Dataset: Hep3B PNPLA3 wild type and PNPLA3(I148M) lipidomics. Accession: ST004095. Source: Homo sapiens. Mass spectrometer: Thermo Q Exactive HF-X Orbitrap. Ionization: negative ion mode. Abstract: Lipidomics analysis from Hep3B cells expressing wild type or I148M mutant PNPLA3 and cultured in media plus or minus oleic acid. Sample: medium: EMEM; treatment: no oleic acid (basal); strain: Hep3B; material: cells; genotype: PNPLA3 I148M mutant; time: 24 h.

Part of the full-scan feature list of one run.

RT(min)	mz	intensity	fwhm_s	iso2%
24.17	265.148	3.9e4	34	-
24.20	226.965	6.7e4	22	-
24.22	649.512	6.0e4	133	-
24.22	1141.843	4.4e4	6	-
24.22	627.539	4.0e4	50	-
24.23	799.610	1.2e5	58	-
24.23	695.656	8.9e4	67	-
24.25	721.586	5.0e4	80	-
24.30	757.647	8.8e4	148	-
24.30	497.458	3.9e4	15	-
24.31	472.407	4.0e4	37	-
24.32	1028.870	2.4e5	194	-
24.32	457.388	7.8e4	185	-
24.32	621.475	4.4e4	12	-
24.32	570.518	4.2e4	11	-
24.32	636.638	3.9e4	46	-
24.34	731.623	2.6e5	150	-
24.34	611.563	2.1e5	158	-
24.34	609.558	1.8e5	181	-
24.34	500.439	1.6e5	165	-
24.34	248.886	5.5e4	27	-
24.36	248.972	2.0e5	32	-
24.36	713.621	1.8e5	149	-
24.36	702.588	1.5e5	149	-
24.36	640.596	7.4e4	156	-
24.36	210.916	4.0e4	38	-
24.37	743.596	1.9e5	158	-
24.37	513.452	1.2e5	184	-
24.37	637.590	6.0e4	29	-
24.37	686.591	3.9e4	7	-
24.39	804.576	3.9e4	20	-
24.40	581.528	1.7e5	186	-
24.40	249.030	5.5e4	36	-
24.40	243.160	4.0e4	84	-
24.41	711.654	4.5e4	47	-
24.41	248.948	3.9e4	7	-
24.43	528.470	2.3e5	185	-
24.43	857.573	4.7e4	11	-
24.44	793.629	2.8e5	97	-
24.44	639.594	1.4e5	187	-
24.46	249.035	4.3e4	34	-
24.46	741.569	3.9e4	93	-
24.47	798.606	3.6e5	97	-
24.47	569.495	4.0e4	24	-
24.49	715.613	9.2e4	98	-
24.49	1142.846	4.3e4	59	-
24.49	1079.858	4.0e4	82	-
24.50	840.622	7.1e4	88	-
24.50	713.538	4.9e4	33	-
24.50	795.635	4.7e4	82	-
24.50	816.608	4.2e4	29	-
24.52	248.891	4.3e4	23	-
24.54	762.601	2.1e5	97	-
24.56	556.502	1.7e5	184	-
24.58	677.544	7.3e4	37	-
24.58	214.349	7.1e4	26	-
24.58	743.633	4.5e4	80	-
24.59	777.634	1.0e5	60	-
24.59	720.590	7.2e4	36	-
24.59	529.472	4.6e4	33	-
24.59	1008.901	4.3e4	91	-
24.61	716.616	5.3e4	36	-
24.64	825.633	4.3e4	34	-
24.65	811.582	8.2e4	96	-
24.67	1095.854	1.2e5	60	-
24.71	794.633	1.4e5	97	-
24.71	742.632	5.5e4	82	-
24.71	214.345	5.1e4	6	-
24.73	1029.873	9.7e4	159	-
24.74	744.599	9.8e4	112	-
24.74	685.506	5.3e4	45	-
24.76	778.638	5.8e4	40	-
24.76	781.608	5.1e4	96	-
24.76	758.650	4.2e4	19	-
24.78	727.648	8.6e4	100	-
24.79	248.973	1.7e5	21	-
24.79	770.575	6.7e4	35	-
24.79	1017.838	5.3e4	28	-
24.79	260.036	3.9e4	27	-
24.80	719.587	1.3e5	96	-
24.80	571.476	6.7e4	36	-
24.80	773.642	6.0e4	108	-
24.82	735.582	2.8e5	164	-
24.82	839.619	1.2e5	60	-
24.82	812.585	6.1e4	14	-
24.82	313.239	4.5e4	143	-
24.83	769.570	1.3e5	96	-
24.85	570.518	3.9e4	31	-
24.86	795.588	4.7e4	58	-
24.89	738.583	5.6e4	21	-
24.91	213.911	7.5e4	72	-
24.92	657.475	7.9e4	61	-
24.92	629.443	6.2e4	96	-
24.92	227.982	5.0e4	93	-
24.95	736.585	1.5e5	156	-
24.95	763.605	1.2e5	95	-
24.97	861.593	1.1e5	61	-
25.00	299.919	2.6e5	259	-
25.00	229.937	7.3e4	5	-
25.00	815.562	4.9e4	30	-
25.01	236.930	3.2e5	14	-
25.01	843.593	3.0e5	41	24
25.01	230.931	1.8e5	10	-
25.01	206.942	9.0e4	6	-
25.01	229.090	3.9e4	14	-
25.03	222.878	3.3e5	18	-
25.03	656.885	3.2e5	4	-
25.03	233.930	2.5e5	10	-
25.03	204.940	2.3e5	12	-
25.03	724.873	1.9e5	5	-
25.03	234.929	1.8e5	11	-
25.03	202.939	1.6e5	6	-
25.03	232.930	1.3e5	26	-
25.03	792.860	1.2e5	4	-
25.03	203.941	1.0e5	6	-
25.03	371.901	8.1e4	6	-
25.03	808.835	6.9e4	5	-
25.03	860.849	5.8e4	5	-
25.03	439.888	5.0e4	6	-
25.04	400.909	3.8e5	5	-
25.04	264.934	3.3e5	5	12
25.04	446.905	3.3e5	5	-
25.04	468.897	2.9e5	4	-
25.04	604.872	2.7e5	4	-
25.04	536.884	2.6e5	4	-
25.04	514.893	2.4e5	5	-
25.04	582.880	1.8e5	6	-
25.04	367.906	1.7e5	7	-
25.04	498.916	1.6e5	5	19
25.04	650.868	1.5e5	5	-
25.04	672.859	1.5e5	5	-
25.04	566.904	1.2e5	6	-
25.04	740.847	1.0e5	5	-
25.04	634.891	1.0e5	5	-
25.04	435.894	7.7e4	10	-
25.04	718.855	7.5e4	6	-
25.04	598.854	7.3e4	4	-
25.04	702.879	5.6e4	6	-
25.04	484.870	5.4e4	4	-
25.04	416.883	4.9e4	3	-
25.04	472.917	4.9e4	5	-
25.04	786.843	4.8e4	5	-
25.04	870.805	4.5e4	4	-
25.04	506.982	4.2e4	17	-
25.04	688.834	4.0e4	5	-
25.04	322.904	4.0e4	4	-
25.06	430.928	2.4e5	5	13
25.06	394.892	9.8e4	5	-
25.06	328.904	9.2e4	6	-
25.06	462.880	8.7e4	5	-
25.06	396.891	7.6e4	5	-
25.06	326.905	7.4e4	5	-
25.06	303.913	7.2e4	18	-
25.06	492.899	7.2e4	5	-
25.06	530.867	6.7e4	5	-
25.06	336.942	6.5e4	6	-
25.06	348.896	6.5e4	4	-
25.06	274.088	6.1e4	12	-
25.06	404.930	5.7e4	5	-
25.06	268.954	5.5e4	5	-
25.06	666.842	5.4e4	6	-
25.06	624.867	4.8e4	6	-
25.06	254.917	4.6e4	5	-
25.06	464.878	4.1e4	5	-
25.06	628.873	4.0e4	6	-
25.06	245.983	4.0e4	20	-
25.06	620.846	4.0e4	5	-
25.07	288.937	2.5e5	11	17
25.07	288.140	1.6e5	11	-
25.07	272.959	1.1e5	6	26
25.07	356.924	1.1e5	6	-
25.07	362.876	9.4e4	8	-
25.07	260.916	8.6e4	7	-
25.07	424.911	8.1e4	7	-
25.07	408.934	6.1e4	4	-
25.07	508.876	5.2e4	11	-
25.07	560.886	4.3e4	7	-
25.16	220.877	2.2e5	16	-
25.16	219.878	1.8e5	19	-
25.16	216.879	1.6e5	16	-
25.16	224.880	1.2e5	18	-
25.16	221.878	1.2e5	9	-
25.16	218.878	1.2e5	16	-
25.16	239.949	4.2e4	6	-
25.16	215.868	3.9e4	6	-
25.17	203.060	2.0e5	20	-
25.17	372.902	1.1e5	22	-
25.17	440.889	6.3e4	31	-
25.17	217.112	5.9e4	16	-
25.17	258.872	4.1e4	10	-
25.19	539.787	1.5e5	4	-
25.19	232.764	1.1e5	8	-
25.19	234.761	7.9e4	7	-
25.19	230.766	6.3e4	9	-
25.19	256.874	5.5e4	9	-
25.19	804.577	4.1e4	7	-
25.21	352.854	2.8e5	6	-
25.21	348.859	2.6e5	5	-
25.21	469.781	1.7e5	5	-
25.21	660.710	1.3e5	5	-
